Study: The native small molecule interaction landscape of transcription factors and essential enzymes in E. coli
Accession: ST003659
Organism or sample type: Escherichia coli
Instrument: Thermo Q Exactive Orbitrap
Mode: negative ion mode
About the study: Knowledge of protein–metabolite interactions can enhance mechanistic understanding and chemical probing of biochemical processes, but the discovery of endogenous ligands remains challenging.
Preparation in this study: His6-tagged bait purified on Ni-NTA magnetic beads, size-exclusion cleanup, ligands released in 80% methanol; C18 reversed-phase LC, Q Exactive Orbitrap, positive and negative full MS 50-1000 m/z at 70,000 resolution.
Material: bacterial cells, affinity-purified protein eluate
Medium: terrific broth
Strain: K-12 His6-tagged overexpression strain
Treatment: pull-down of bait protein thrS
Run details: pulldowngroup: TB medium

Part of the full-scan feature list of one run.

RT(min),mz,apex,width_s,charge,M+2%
1.09,389.913,1.9e5,8,-,-
1.09,506.904,1.9e5,7,-,-
1.09,704.818,1.9e5,7,-,-
1.09,557.888,1.9e5,6,-,-
1.09,838.235,1.9e5,5,-,-
1.09,127.000,1.8e5,12,-,-
1.09,495.877,1.7e5,8,-,-
1.09,800.762,1.7e5,10,-,-
1.09,642.806,1.5e5,9,-,-
1.09,466.910,1.4e5,6,-,-
1.11,293.931,8.8e6,10,1,2
1.11,359.902,7.9e6,10,1,2
1.11,227.958,5.9e6,12,-,-
1.11,399.895,5.7e6,10,-,-
1.11,187.966,5.3e6,12,-,-
1.11,465.866,4.0e6,9,1,-
1.11,930.689,3.8e6,12,1,12
1.11,253.938,3.4e6,12,-,-
1.11,505.859,3.0e6,9,1,-
1.11,571.831,2.1e6,9,-,-
1.11,1036.652,2.0e6,10,1,19
1.11,611.823,1.7e6,9,-,-
1.11,361.918,1.7e6,10,-,-
1.11,427.889,1.5e6,9,-,-
1.11,677.795,1.3e6,8,-,-
1.11,823.752,1.3e6,7,-,-
1.11,802.741,1.2e6,10,-,-
1.11,783.759,1.2e6,7,1,-
1.11,844.720,1.1e6,12,1,-
1.11,121.031,1.1e6,12,-,-
1.11,717.788,1.1e6,8,-,-
1.11,908.705,1.1e6,12,1,12
1.11,1014.670,1.1e6,13,1,-
1.11,467.882,1.1e6,9,-,-
1.11,877.706,1.0e6,9,1,-
1.11,508.848,1.0e6,15,-,-
1.11,574.819,8.7e5,14,-,-
1.11,176.975,8.2e5,12,-,-
1.11,310.935,7.9e5,13,-,-
1.11,533.854,7.9e5,9,-,-
1.11,646.790,7.6e5,10,-,-
1.11,983.670,7.1e5,9,1,-
1.11,751.259,7.0e5,7,1,-
1.11,699.772,6.9e5,9,1,-
1.11,718.274,6.9e5,7,-,-
1.11,970.680,6.8e5,13,1,24
1.11,168.972,6.8e5,27,-,-
1.11,639.819,6.5e5,6,-,-
1.11,573.847,6.2e5,8,-,-
1.11,752.754,6.2e5,8,-,-
1.11,376.906,6.1e5,14,-,-
1.11,150.961,6.0e5,15,-,-
1.11,680.784,5.9e5,10,-,-
1.11,1003.667,5.9e5,10,1,-
1.11,1116.638,5.8e5,13,-,-
1.11,864.715,5.6e5,13,-,-
1.11,786.748,5.5e5,9,-,-
1.11,1142.615,5.5e5,8,-,-
1.11,333.923,5.4e5,9,-,-
1.11,1056.647,5.4e5,7,-,-
1.11,789.403,5.2e5,9,-,-
1.11,754.081,5.1e5,6,-,-
1.11,998.674,4.9e5,8,-,-
1.11,218.949,4.9e5,15,-,-
1.11,771.256,4.8e5,8,-,-
1.11,804.241,4.8e5,7,1,-
1.11,745.784,4.7e5,6,-,-
1.11,838.055,4.6e5,8,-,-
1.11,860.045,4.6e5,8,-,-
1.11,1089.634,4.6e5,9,1,-
1.11,824.239,4.5e5,6,-,-
1.11,873.377,4.5e5,8,-,-
1.11,767.413,4.4e5,8,-,-
1.11,441.905,4.3e5,8,-,-
1.11,889.723,4.3e5,7,-,-
1.11,698.278,4.2e5,8,-,-
1.11,719.261,4.2e5,10,-,-
1.11,364.906,4.2e5,10,-,-
1.11,805.736,4.1e5,8,-,-
1.11,858.718,4.0e5,7,-,-
1.11,732.091,3.8e5,7,-,-
1.11,1248.580,3.7e5,9,-,-
1.11,683.438,3.6e5,8,-,-
1.11,772.243,3.4e5,8,-,-
1.11,910.206,3.3e5,7,-,-
1.11,267.951,3.3e5,10,-,-
1.11,895.367,3.3e5,8,-,-
1.11,1098.653,3.2e5,13,-,-
1.11,836.741,3.1e5,6,-,-
1.11,429.905,3.1e5,8,-,-
1.11,966.009,3.1e5,5,-,-
1.11,944.020,3.1e5,8,-,-
1.11,739.256,3.1e5,14,2,-
1.11,785.253,3.0e5,7,-,-
1.11,803.755,2.9e5,6,-,-
1.11,1195.598,2.9e5,7,-,-
1.11,1141.644,2.8e5,7,-,-
1.11,271.949,2.7e5,10,-,-
1.11,430.878,2.6e5,15,-,-
1.11,1109.630,2.5e5,8,-,-
1.11,964.683,2.5e5,8,-,-
1.11,1082.657,2.5e5,7,-,-
1.11,792.239,2.5e5,10,2,-
1.11,963.187,2.5e5,7,-,-
1.11,892.711,2.5e5,8,-,-
1.11,930.202,2.5e5,7,-,-
1.11,645.296,2.5e5,8,-,-
1.11,749.761,2.4e5,8,-,-
1.11,931.359,2.4e5,6,3,-
1.11,216.968,2.3e5,12,-,-
1.11,983.185,2.3e5,7,-,-
1.11,244.963,2.3e5,15,-,-
1.11,588.835,2.2e5,10,-,-
1.11,877.220,2.2e5,7,-,-
1.11,295.946,2.2e5,9,-,-
1.11,302.931,2.2e5,10,-,-
1.11,242.947,2.2e5,12,-,-
1.11,1288.573,2.1e5,8,-,-
1.11,1354.546,2.1e5,7,-,-
1.11,873.705,2.1e5,10,-,-
1.11,1076.644,2.1e5,9,-,-
1.11,896.037,2.1e5,7,-,-
1.11,929.716,2.1e5,6,-,-
1.11,845.221,2.0e5,10,2,-
1.11,855.724,2.0e5,10,-,-
1.11,800.722,2.0e5,14,-,-
1.11,951.187,2.0e5,9,-,-
1.11,165.984,2.0e5,10,-,-
1.11,706.778,2.0e5,12,-,-
1.11,942.706,2.0e5,6,-,-
1.11,547.870,1.9e5,8,-,-
1.11,1226.593,1.9e5,10,-,-
1.11,812.740,1.8e5,8,-,-
1.11,128.979,1.8e5,13,-,-
1.11,1017.665,1.8e5,8,-,-
1.11,966.673,1.8e5,9,-,-
1.11,628.828,1.7e5,10,-,-
1.11,282.940,1.7e5,12,-,-
1.11,580.311,1.7e5,10,-,-
1.11,1071.974,1.7e5,7,-,-
1.11,653.835,1.7e5,6,-,-
1.11,587.863,1.7e5,6,-,-
1.11,626.810,1.6e5,10,-,-
1.11,337.921,1.6e5,10,-,-
1.11,931.191,1.5e5,9,-,-
1.11,536.842,1.5e5,10,-,-
1.11,803.069,1.5e5,7,-,-
1.11,984.172,1.5e5,9,2,-
1.11,674.798,1.4e5,10,-,-
1.11,545.852,1.4e5,6,-,-
1.13,612.796,7.5e6,15,1,-
1.13,824.725,6.0e6,13,1,11
1.13,718.760,5.2e6,12,1,12
1.13,122.966,4.7e6,26,-,-
1.13,546.824,4.3e6,18,1,3
1.13,190.954,3.6e6,24,1,-
1.13,296.919,3.2e6,18,-,-
1.13,665.778,2.9e6,13,1,-
1.13,362.891,2.9e6,18,1,-
1.13,256.926,2.6e6,21,-,-
1.13,685.774,2.4e6,13,1,-
1.13,652.789,2.3e6,14,1,35
1.13,632.792,2.3e6,13,-,-
1.13,738.756,2.1e6,10,1,-
1.13,559.813,2.1e6,14,1,-
1.13,184.967,2.0e6,32,-,-
1.13,166.956,1.8e6,22,-,-
1.13,402.883,1.8e6,18,-,-
1.13,140.977,1.7e6,28,-,-
1.13,771.742,1.6e6,10,1,-
1.13,791.738,1.5e6,10,1,-
1.13,758.752,1.4e6,13,1,24
1.13,468.855,1.3e6,16,-,-
1.13,579.809,1.2e6,13,-,-
1.13,144.974,1.1e6,15,-,-
1.13,230.947,1.0e6,22,-,-
1.13,897.703,1.0e6,9,1,-
1.13,204.970,1.0e6,18,-,-
1.13,453.849,8.3e5,16,-,-
1.13,950.684,7.4e5,9,-,-
1.13,614.813,6.7e5,12,-,-
1.13,270.942,6.2e5,16,-,-
1.13,526.827,6.0e5,16,-,-
1.13,335.899,5.1e5,20,-,-
1.13,666.280,4.8e5,12,1,-
1.13,641.775,4.2e5,18,1,-
1.13,348.387,4.0e5,16,2,-
1.13,633.293,3.9e5,10,-,-
1.13,686.275,3.9e5,12,2,-
1.13,696.777,3.8e5,12,-,-
1.13,692.781,3.6e5,15,-,-
1.13,560.315,3.5e5,13,-,-
1.13,593.807,3.5e5,10,-,-
1.13,482.871,3.4e5,13,-,-
1.13,707.768,3.3e5,9,-,-
1.13,1001.330,3.1e5,5,-,-
1.13,1162.612,3.1e5,7,-,-
1.13,911.700,3.0e5,9,-,-
1.13,522.863,2.8e5,13,-,-
1.13,1120.629,2.8e5,8,-,-
1.13,979.341,2.8e5,9,-,-
1.13,1049.984,2.7e5,8,-,-
1.13,507.835,2.7e5,19,-,-
1.13,813.732,2.7e5,6,-,-
1.13,694.757,2.7e5,16,-,-
1.13,866.715,2.5e5,12,-,-
1.13,878.207,2.5e5,9,-,-
1.13,825.225,2.4e5,10,-,-
1.13,1144.631,2.3e5,9,-,-
1.13,898.204,2.3e5,9,2,-
1.13,789.735,2.2e5,6,3,-
1.13,336.912,2.2e5,15,-,-
1.13,767.736,2.1e5,15,-,-
1.13,1107.295,2.1e5,6,-,-
1.13,979.669,2.0e5,13,-,-
1.13,272.958,2.0e5,10,-,-
1.13,1004.169,2.0e5,5,2,-
1.13,820.718,1.9e5,13,-,-
1.13,470.871,1.9e5,10,-,-
1.13,1222.599,1.8e5,7,-,-
1.13,825.058,1.7e5,9,-,-
1.13,683.771,1.7e5,7,-,-
1.13,700.273,1.5e5,6,2,-
1.13,833.744,1.5e5,13,-,-
1.13,1182.609,1.5e5,6,-,-
1.13,435.871,1.5e5,15,-,-
1.15,401.369,6.2e5,16,-,-
1.15,416.899,3.9e5,15,-,-
1.15,590.814,2.7e5,16,-,-
1.15,381.879,1.8e5,14,-,-
1.15,780.761,1.7e5,9,-,-
1.17,601.805,2.8e5,10,-,-
1.17,608.788,1.9e5,16,-,-
1.17,227.947,1.8e5,17,-,-
1.17,853.704,1.7e5,18,-,-
1.17,482.829,1.6e5,18,-,-
1.17,705.770,1.6e5,9,-,-
1.17,643.796,1.6e5,8,-,-
1.19,400.867,1.6e7,20,1,1
1.19,334.896,1.3e7,20,-,-
1.19,268.924,8.0e6,22,1,2
1.19,440.860,5.8e6,21,-,-
1.19,294.903,5.4e6,21,1,-
1.19,367.881,5.3e6,16,1,-
1.19,506.831,4.4e6,18,-,-
1.19,347.885,4.1e6,16,1,-
1.19,312.914,1.5e6,20,-,-
1.19,480.852,1.0e6,21,-,-
1.19,314.899,4.8e5,18,-,-
1.19,484.850,4.7e5,21,-,-
1.19,613.297,4.7e5,14,-,-
1.19,555.806,3.1e5,18,-,-
1.19,661.770,3.0e5,15,-,-
1.19,230.935,2.7e5,24,-,-
1.19,714.753,2.6e5,14,-,-
1.19,633.794,2.0e5,14,-,-
1.19,630.784,1.7e5,18,-,-
1.19,384.875,1.7e5,15,-,-
1.19,604.783,1.6e5,19,-,-
1.19,906.684,1.6e5,13,-,-
1.19,246.942,1.5e5,13,-,-
1.19,323.882,1.4e5,19,-,-
1.19,230.927,1.4e5,18,-,-
1.21,162.959,1.4e7,26,-,-
1.21,188.938,3.6e6,28,-,-
1.21,368.383,5.1e5,18,2,-
1.21,272.921,3.3e5,27,-,-
1.21,149.008,3.0e5,29,-,-
1.21,387.878,2.4e5,19,-,-
1.21,125.899,1.6e5,9,-,-
1.23,165.040,1.3e6,26,-,-
1.23,396.861,3.4e5,18,-,-
1.23,119.052,1.7e5,27,-,-
1.23,166.039,1.7e5,19,-,-
1.23,187.954,1.5e5,23,-,-
1.23,389.876,1.5e5,18,-,-
1.25,228.931,1.5e7,24,1,-
1.25,134.893,1.8e6,15,-,-
1.25,206.949,1.5e6,26,-,-
1.25,202.952,1.1e6,25,-,-
1.25,136.890,6.4e5,15,-,-
1.25,376.864,3.4e5,16,-,-
1.25,370.872,3.3e5,24,-,-
1.25,436.844,3.3e5,26,-,-
1.25,264.908,3.0e5,34,-,-
1.25,441.863,3.0e5,21,-,-
1.25,449.843,2.9e5,21,-,-
1.25,277.924,2.7e5,20,-,-
1.25,336.900,2.5e5,21,-,-
1.25,135.893,2.5e5,15,-,-
1.25,171.959,2.2e5,19,-,-
1.25,429.846,2.0e5,21,-,-
1.25,164.963,1.6e5,23,-,-
1.25,335.397,1.4e5,12,-,-
1.27,304.900,2.2e5,21,-,-
1.27,354.892,2.1e5,14,-,-
1.27,211.952,2.0e5,19,-,-
1.27,343.896,1.8e5,19,-,-
1.29,224.915,3.2e5,39,-,-
1.29,293.920,1.6e5,15,-,-
1.29,237.931,1.4e5,18,-,-
1.31,163.962,1.9e5,23,-,-
1.31,198.936,1.6e5,38,-,-
1.49,177.076,1.5e5,32,-,-
1.51,231.087,1.6e5,29,-,-
1.53,200.092,1.8e5,23,-,-
1.53,156.029,1.8e5,31,-,-
3.25,214.108,4.6e5,31,-,-
3.36,198.040,3.3e5,20,1,-
3.53,170.081,6.8e5,14,1,-
3.53,277.129,3.8e5,14,1,-
3.53,126.091,2.7e5,13,1,-
3.53,168.029,2.1e5,18,-,-
3.57,152.034,3.8e5,14,1,-
3.62,130.050,2.9e5,419,-,-
3.70,228.123,3.8e5,10,1,-
4.06,184.097,6.4e5,20,1,-
4.06,140.107,2.3e5,19,1,-
4.21,243.160,2.0e5,8,-,-
4.79,193.099,2.3e5,8,-,-
4.98,125.899,1.5e5,66,-,-
5.09,170.978,2.8e5,228,-,-
5.19,194.905,4.8e6,124,-,-
5.19,242.176,1.3e6,6,1,-
5.19,195.905,7.6e5,119,-,-
5.19,216.853,3.1e5,25,-,-
5.19,192.910,2.5e5,119,-,-
5.19,196.902,1.9e5,110,-,-
5.26,119.052,2.5e5,38,-,-
5.28,133.068,4.8e5,18,1,-
5.64,159.083,6.5e5,19,1,-
5.70,228.931,1.6e5,41,-,-
5.72,162.959,1.7e5,45,-,-
5.89,125.899,1.4e5,67,-,-
5.98,167.052,2.2e5,118,1,-
6.04,172.957,8.9e5,260,-,-
6.06,157.122,1.6e6,15,1,-
6.06,133.013,1.7e5,217,-,-
6.12,154.946,5.1e5,245,-,-
6.23,294.831,1.4e5,28,1,-
6.33,227.165,2.1e5,10,1,-
6.38,272.883,7.3e5,125,-,-
6.38,273.883,1.5e5,64,-,-
6.46,238.869,6.3e5,62,-,-
6.46,237.871,5.8e5,62,-,-
6.46,236.870,3.5e5,62,-,-
6.48,293.176,7.8e5,11,1,-
6.48,239.871,3.4e5,62,-,-
6.50,171.138,8.0e5,12,1,-
6.50,309.170,1.7e5,9,1,-
6.52,240.870,8.8e5,62,-,-
6.52,234.872,5.1e5,62,-,-
6.52,114.933,2.6e5,132,-,-
6.56,221.121,1.6e5,10,-,-
6.63,120.065,2.9e5,437,-,-
6.65,316.191,2.0e5,11,1,-
6.69,185.154,2.3e5,12,1,-
6.71,242.872,3.6e5,62,-,-
6.71,118.926,3.1e5,132,-,-
6.71,313.238,2.4e5,6,-,-
6.77,221.121,1.9e6,5,1,5
6.79,447.134,1.9e5,10,1,-
6.83,165.040,2.2e6,11,1,7
6.83,193.071,1.1e6,9,1,6
6.83,149.008,4.9e5,12,-,-
6.83,166.039,2.4e5,10,-,-
6.85,318.207,4.2e6,6,1,2
6.85,199.169,2.0e6,6,1,-
6.85,418.132,2.9e5,5,1,-
6.85,179.055,1.9e5,11,-,-
6.87,412.966,2.0e5,11,-,-
6.87,368.976,1.5e5,10,-,-
6.89,279.917,4.0e5,6,-,-
6.92,123.901,5.7e5,109,-,-
6.92,270.207,2.0e5,6,-,-
6.92,444.972,1.8e5,5,-,-
6.92,350.897,1.6e5,5,-,-
6.94,162.892,8.9e5,111,-,-
6.94,161.912,2.1e5,68,-,-
6.94,125.899,1.9e5,54,-,-
6.94,277.144,1.4e5,9,-,-
6.96,161.893,3.5e5,107,-,-
6.96,158.892,3.4e5,105,-,-
6.96,148.076,1.7e5,457,-,-
6.98,299.259,2.1e5,7,-,-
7.00,213.185,5.2e5,9,1,-
7.02,121.065,4.8e5,17,1,-
7.04,494.969,2.0e5,6,-,-
7.10,160.892,6.2e5,106,-,-
7.10,156.894,5.2e5,111,-,-
7.10,339.290,1.4e5,7,-,-
7.14,227.201,1.0e7,6,1,1
7.16,346.238,5.6e5,5,-,-
7.16,341.280,1.7e5,6,-,-
7.18,184.983,1.2e6,5,-,-
7.18,159.893,5.8e5,111,-,-
7.18,226.181,3.3e5,10,-,-
7.20,361.205,2.7e5,5,-,-
7.20,120.995,1.9e5,5,-,-
7.20,179.055,1.8e5,10,-,-
